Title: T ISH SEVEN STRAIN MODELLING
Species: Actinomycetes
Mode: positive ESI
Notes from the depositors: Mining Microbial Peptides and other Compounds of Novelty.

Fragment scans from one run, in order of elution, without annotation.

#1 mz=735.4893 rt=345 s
strong (>30%): 735.488
medium (5-30%): 184.068 235.024 302.218 343.282 426.204 482.166 733.472
weak (<5%): 116.066 213.019 256.128 266.140 323.265 368.131 392.114 411.053 419.217 440.982 457.099 484.934 504.104 569.324 602.045 621.971 650.972 664.157 696.515 732.457

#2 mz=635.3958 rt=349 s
strong (>30%): 635.394
medium (5-30%): 163.037 163.105 164.065 199.166 220.988 226.143 227.068 233.004 290.099 295.228 296.237 318.853 319.228 325.088 339.260 351.219 358.166 396.172 431.066
weak (<5%): 195.137 296.827 340.254 428.880 511.311 544.341

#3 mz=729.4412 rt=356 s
strong (>30%): 729.442
medium (5-30%): 263.205 281.120 295.220
weak (<5%): 121.098 187.125 201.112 218.963 257.192 277.212 291.162 337.247 351.177 379.135 426.236 469.018 515.200 586.489 587.050 593.018 619.051 644.039

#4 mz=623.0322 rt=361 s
strong (>30%): 477.990 540.006 558.018 623.033
medium (5-30%): 287.947 289.944 290.927 331.953 351.963 353.956 373.964 393.972 413.976 415.973 455.987 457.981 475.993 541.011
weak (<5%): 125.991 269.937 291.940 311.952 329.957 332.940 391.976 395.967 416.957 478.987

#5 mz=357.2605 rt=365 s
strong (>30%): 357.261
medium (5-30%): 114.091 133.029 134.090 175.151 178.079 197.088 206.081 211.014 229.131 234.113 235.069 255.166 265.194 267.136 299.160 348.844 353.166

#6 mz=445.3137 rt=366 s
strong (>30%): 445.312
medium (5-30%): 117.068 142.938 163.121 164.916 176.001 179.071 184.108 195.103 207.119 278.977 299.146 301.099 309.961 315.055 318.152 359.249 385.179 393.244 402.202 407.307 419.177 429.297 443.196 443.233
weak (<5%): 237.087 415.160 437.187

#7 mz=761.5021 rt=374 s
strong (>30%): 761.506
medium (5-30%): 95.053 99.080 140.067 161.049 174.141 199.034 212.046 225.033 232.171 265.159 279.270 281.178 282.853 306.855 315.920 341.810 365.226 396.899 419.000 449.224 460.181 544.269 585.998 611.280 616.134 757.489 759.497

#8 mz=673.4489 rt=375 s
strong (>30%): 673.448
medium (5-30%): 115.956 134.994 141.055 162.077 212.095 215.126 221.040 225.009 246.089 247.721 262.232 272.256 273.090 307.265 322.253 347.152 377.266 421.230 473.149 522.191 609.223 650.106 671.427
weak (<5%): 329.239 447.234 651.037 670.405

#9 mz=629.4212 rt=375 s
strong (>30%): 629.426
medium (5-30%): 173.128 193.002 202.959 209.116 228.982 230.139 231.059 231.147 237.141 242.884 263.160 287.816 330.006 331.173 332.046 356.081 365.139 377.144 414.072 481.261 626.398 627.390
weak (<5%): 345.209 347.208 422.302 455.211 625.401

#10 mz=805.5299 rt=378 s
strong (>30%): 805.529
medium (5-30%): 112.077 124.116 201.008 233.071 307.267 309.267 462.215 597.290
weak (<5%): 161.007 240.218 309.181 325.132 338.098 349.024 350.186 352.296 364.212 367.202 379.239 397.292 441.055 497.363 505.839 548.986 621.352 771.187 803.500

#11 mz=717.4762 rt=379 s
strong (>30%): 717.473
medium (5-30%): 307.263
weak (<5%): 101.058 123.113 135.084 139.113 161.016 179.067 204.060 227.193 240.188 245.220 280.994 289.250 321.142 340.260 341.200 394.208 416.256 417.371 573.372 650.010 714.452 715.459

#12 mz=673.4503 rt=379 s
strong (>30%): 673.450
medium (5-30%): 307.264
weak (<5%): 95.085 105.068 123.118 133.062 134.999 171.111 215.134 229.076 288.932 291.279 295.215 308.263 324.057 327.220 340.695 345.172 353.304 355.288 361.093 386.167 424.215 519.006 659.960 671.341 671.437

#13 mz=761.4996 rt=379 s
strong (>30%): 761.504
medium (5-30%): 289.250 307.256 308.267 325.266 759.451
weak (<5%): 133.086 133.107 164.915 189.041 189.089 217.034 226.123 271.244 299.065 304.854 309.293 345.193 403.779 419.176 489.053 540.982 622.005 643.047 651.346 757.463 757.501 758.483

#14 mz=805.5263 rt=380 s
strong (>30%): 805.529
medium (5-30%): 212.023 256.962 307.261 803.434 803.509
weak (<5%): 95.083 125.056 146.983 164.933 176.072 201.010 229.113 240.060 267.039 312.110 321.215 321.247 331.167 364.176 481.269 528.083 567.227 598.222 660.274 706.432 801.555 802.504

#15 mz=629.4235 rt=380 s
strong (>30%): 629.424
medium (5-30%): 307.264
weak (<5%): 135.077 197.077 198.136 219.111 260.160 275.166 299.072 365.146 373.050 381.837 437.207 457.270 492.948 589.102 627.416

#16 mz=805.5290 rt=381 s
strong (>30%): 805.527
medium (5-30%): 307.256 308.269
weak (<5%): 137.131 162.091 169.115 178.111 186.010 187.080 215.093 227.023 244.205 289.259 291.134 337.315 341.192 358.238 391.742 432.025 453.008 462.260 462.721 465.185 531.207 556.020 646.276 765.982 789.527

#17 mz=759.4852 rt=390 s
strong (>30%): 759.485
weak (<5%): 138.069 140.068 164.917 199.144 205.024 281.189 285.006 293.229 301.907 309.267 310.287 321.266 323.248 323.267 330.025 350.141 357.116 387.188 394.834 407.138 473.381 513.218 558.882 623.029 641.314 655.946 702.420

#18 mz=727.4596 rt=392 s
strong (>30%): 727.459
weak (<5%): 179.106 183.130 211.001 211.167 220.018 225.004 254.991 271.157 310.280 311.277 323.259 382.863 384.196 385.185 405.891 409.134 413.265 437.176 472.309 519.320 606.346 622.051 627.337 641.355 647.449 666.977 677.850

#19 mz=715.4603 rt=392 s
strong (>30%): 715.461
weak (<5%): 133.087 137.054 145.097 155.063 198.023 210.949 215.174 233.151 262.231 274.162 286.123 301.216 311.258 314.143 318.944 323.258 325.145 326.277 337.138 339.251 388.981 397.119 421.306 516.238 543.104 621.312 655.390

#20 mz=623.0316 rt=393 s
strong (>30%): 477.991 540.007 558.017 623.033
medium (5-30%): 289.944 290.927 323.257 331.952 351.960 353.959 393.971 413.975 415.971 455.987 457.983 475.993 541.009
weak (<5%): 204.973 247.933 274.930 311.948 329.961 333.949 352.946 373.965 395.966 478.982 559.017

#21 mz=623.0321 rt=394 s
strong (>30%): 477.990 540.007 558.017 623.032
medium (5-30%): 289.944 291.940 331.954 351.962 353.954 373.966 393.971 395.970 413.977 415.974 455.988 457.986 475.995 541.009
weak (<5%): 125.991 204.974 269.937 274.934 329.960 349.962 391.977 411.983 478.987 559.021

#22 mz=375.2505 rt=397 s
strong (>30%): 375.250
medium (5-30%): 181.107 249.108
weak (<5%): 103.050 127.034 181.085 205.025 288.172 354.207 357.079

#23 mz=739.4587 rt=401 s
strong (>30%): 739.457
medium (5-30%): 221.137 737.500
weak (<5%): 134.109 150.135 159.122 173.082 187.148 198.866 199.090 201.037 213.222 219.062 241.145 241.209 245.116 273.031 304.235 323.207 325.274 352.315 407.166 407.361 415.022 462.331 491.337 549.002 719.375

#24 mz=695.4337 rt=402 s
strong (>30%): 695.432
medium (5-30%): 411.165 693.483
weak (<5%): 147.084 161.095 171.139 177.118 179.181 190.081 197.145 247.126 262.225 283.010 304.241 305.209 305.244 307.269 322.244 323.247 323.268 325.268 367.218 407.251 412.165 419.238 551.304 558.008 604.318

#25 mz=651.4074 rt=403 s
strong (>30%): 649.454 651.408
weak (<5%): 108.039 124.086 131.107 137.098 158.933 161.136 204.055 214.121 219.141 220.153 241.109 259.110 265.250 270.176 271.237 325.276 341.097 341.218 366.299 394.159 411.171 423.172 436.270 514.370 525.371 596.191

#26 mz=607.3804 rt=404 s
strong (>30%): 605.423 607.381
medium (5-30%): 323.255 327.226
weak (<5%): 163.076 164.924 174.990 175.145 182.957 183.114 221.137 228.140 243.145 265.194 269.087 272.159 286.964 301.002 304.231 305.215 305.242 310.083 325.268 357.190 446.079 467.370 505.298 565.120

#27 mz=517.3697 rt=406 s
strong (>30%): 517.370
medium (5-30%): 435.172
weak (<5%): 172.989 173.134 177.118 187.144 210.078 211.177 239.160 243.126 245.071 261.225 263.054 288.272 291.135 295.028 304.235 305.246 319.188 333.074 413.783 414.160 515.201

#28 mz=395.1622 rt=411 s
strong (>30%): 133.064
medium (5-30%): 105.033 106.081 119.047 129.071 134.066 149.030 185.101 225.090 251.139 338.158
weak (<5%): 146.936 173.135 197.096 203.148 220.136 227.107 254.902 297.125 307.118 310.971 337.109 352.203 377.207

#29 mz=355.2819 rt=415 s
strong (>30%): 355.282
medium (5-30%): 99.064 101.043 103.056 109.099 112.088 117.071 133.051 149.100 161.957 168.118 175.049 189.131 227.074 241.910 251.105 254.896 257.227 353.240 353.269

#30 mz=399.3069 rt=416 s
strong (>30%): 131.048 399.309
medium (5-30%): 103.055 132.055 151.977
weak (<5%): 105.036 117.069 156.993 157.107 184.118 219.008 237.100 249.123 253.091 257.923 261.154 275.145 337.212 341.317 357.233 361.175 371.962 383.234 397.345

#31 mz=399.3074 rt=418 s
strong (>30%): 131.048 399.310
medium (5-30%): 115.961 117.959 119.087 121.058 132.054 133.969 135.117 152.982 176.994 203.109 232.134 239.107 271.935 311.951 327.079
weak (<5%): 157.103 190.105 219.108 255.233 262.164 325.274 343.214 358.410

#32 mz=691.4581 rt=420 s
strong (>30%): 691.463
weak (<5%): 105.068 159.096 184.073 189.105 191.023 213.141 216.128 255.231 256.237 257.244 266.100 267.142 277.226 307.261 314.267 321.244 322.252 329.252 346.248 369.163 385.026 393.197 405.294 463.247 509.160 600.343 668.072

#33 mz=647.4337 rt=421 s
strong (>30%): 647.433
weak (<5%): 97.103 160.046 161.135 163.149 174.135 176.072 197.078 247.213 251.078 251.183 255.235 256.234 257.238 279.288 303.231 315.250 321.245 323.210 323.249 327.180 366.238 419.229 511.313 519.313 644.008 645.379 645.455

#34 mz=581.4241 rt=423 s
strong (>30%): 255.231
medium (5-30%): 142.931 149.095 256.236 397.345 399.357
weak (<5%): 135.114 163.151 173.133 179.102 181.951 205.104 218.056 220.103 226.890 242.014 245.085 247.044 288.149 303.817 311.288 315.167 337.172 343.196 346.186 366.718 385.961 451.257

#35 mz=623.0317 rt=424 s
strong (>30%): 477.988 540.005 558.015 623.032
medium (5-30%): 287.946 289.943 291.936 311.947 331.953 351.958 393.971 395.966 413.978 415.971 455.986 457.984 475.992 478.990 541.006
weak (<5%): 125.990 269.936 309.951 329.956 333.948 352.943 373.964 494.004 559.016

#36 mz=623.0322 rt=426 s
strong (>30%): 477.989 540.007 558.016 623.034
medium (5-30%): 204.973 267.941 269.937 289.941 331.953 333.950 351.958 353.956 373.964 393.969 395.969 413.976 415.971 455.988 457.982 475.993 478.982 541.007
weak (<5%): 290.926 311.946 329.960 352.943 391.974 559.018

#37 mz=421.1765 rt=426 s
strong (>30%): 131.048 133.064 255.231
medium (5-30%): 134.069 135.072 145.064 256.237 277.160 278.157 421.178
weak (<5%): 103.050 123.116 125.095 132.049 145.097 146.030 155.023 161.055 177.111 195.127 207.999 215.070 226.096 231.119 235.200 283.090 320.884 351.006

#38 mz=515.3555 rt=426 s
strong (>30%): 515.355
medium (5-30%): 172.964 177.072 204.103 279.106 363.165
weak (<5%): 178.028 248.150 282.933 296.977 307.100 308.122 335.166 419.075 458.387 509.200

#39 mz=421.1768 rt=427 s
strong (>30%): 131.049 133.064
medium (5-30%): 121.062 123.083 134.066 143.088 255.229 277.156 421.172
weak (<5%): 102.049 103.054 132.048 137.100 145.088 157.097 159.082 194.076 203.086 217.097 229.197 245.111 246.976 251.130 255.132 256.236 290.226 318.146 339.150

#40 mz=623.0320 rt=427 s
strong (>30%): 477.991 540.007 558.019 623.033
medium (5-30%): 269.936 289.944 331.954 351.965 353.957 393.971 413.978 415.973 455.987 457.984 475.995 478.989 541.013
weak (<5%): 125.989 267.941 287.948 290.927 291.938 329.959 352.948 373.968 391.975 395.968 559.019

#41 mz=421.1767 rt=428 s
strong (>30%): 131.048
medium (5-30%): 114.092 123.080 133.064 134.068 145.059 146.095 147.120 159.080 205.160 230.111 235.155 246.077 268.220 277.155 278.141 283.920 309.174 326.281
weak (<5%): 132.050 320.155 386.118 403.082

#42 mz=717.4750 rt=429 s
strong (>30%): 717.477
weak (<5%): 137.127 150.098 155.121 179.139 181.027 207.091 211.144 213.230 217.103 239.178 251.169 281.242 282.252 294.197 305.251 339.284 361.231 364.281 422.204 439.172 461.196 463.232 519.254 584.371 661.002 698.378 715.463

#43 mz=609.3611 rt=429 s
strong (>30%): 609.361
weak (<5%): 103.044 139.073 145.096 155.052 183.046 188.172 203.125 211.976 214.108 229.067 258.142 267.154 307.231 311.256 312.214 363.183 372.356 393.215 395.222 416.226 441.699 443.281 523.253 524.243 533.346 549.330 607.686

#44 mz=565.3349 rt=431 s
strong (>30%): 565.334
medium (5-30%): 185.040 281.248 489.328
weak (<5%): 103.038 133.099 139.073 148.069 154.091 164.924 183.117 184.883 213.126 258.103 273.093 282.247 288.158 289.142 301.124 303.084 311.190 346.139 348.833 401.210 439.196 452.155 493.003 509.303

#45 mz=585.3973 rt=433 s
strong (>30%): 585.398
medium (5-30%): 558.011
weak (<5%): 164.933 207.963 228.033 251.886 263.106 271.154 271.270 275.178 279.130 281.242 282.238 285.139 305.248 309.157 328.133 329.198 331.174 411.202 420.023 455.998 515.123 547.338 555.090 559.021 569.300 583.389

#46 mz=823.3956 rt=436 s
strong (>30%): 133.065 423.193
medium (5-30%): 279.174 280.178 301.158 424.196
weak (<5%): 134.066 425.201

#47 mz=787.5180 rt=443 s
strong (>30%): 787.515
medium (5-30%): 125.001 184.069 198.925 219.013 246.915 288.957 299.238 301.160 308.263 310.273 311.300 333.293 337.134 404.201 479.337 519.255 653.953 694.282
weak (<5%): 97.097 215.070 282.111 313.886 386.764 451.235 549.146

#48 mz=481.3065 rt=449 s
strong (>30%): 283.264 284.267 479.333
medium (5-30%): 239.234 481.308
weak (<5%): 95.085 104.043 109.100 117.089 133.084 159.119 165.092 177.163 188.080 201.160 241.128 243.221 284.187 285.269 372.793 375.267 377.215 384.318 393.301 395.243 399.343 407.327 437.233

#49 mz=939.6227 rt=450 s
strong (>30%): 939.622
medium (5-30%): 283.261 284.263
weak (<5%): 99.048 133.087 157.019 177.110 216.099 224.128 231.972 243.204 253.025 279.141 285.269 287.000 327.281 341.052 342.808 353.267 367.300 383.093 410.161 471.270 576.153 619.383 639.280 673.385 936.964

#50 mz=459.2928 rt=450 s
strong (>30%): 283.264
medium (5-30%): 133.085 239.233 241.249 265.157 284.265 457.312
weak (<5%): 121.063 133.068 160.113 161.020 161.102 189.108 201.130 205.126 205.151 207.118 221.195 240.114 283.184 295.683 317.041 330.164 379.314 415.243 417.252 437.847 457.361

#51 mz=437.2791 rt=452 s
strong (>30%): 109.102 170.037 193.141 283.261 284.264 435.299 437.275
medium (5-30%): 143.096 177.114 181.030 181.082 192.103 203.175 207.030 207.110 209.129 212.141 219.209 227.061 227.126 245.130 251.073 271.013 275.210 303.112 323.193 419.104 435.238
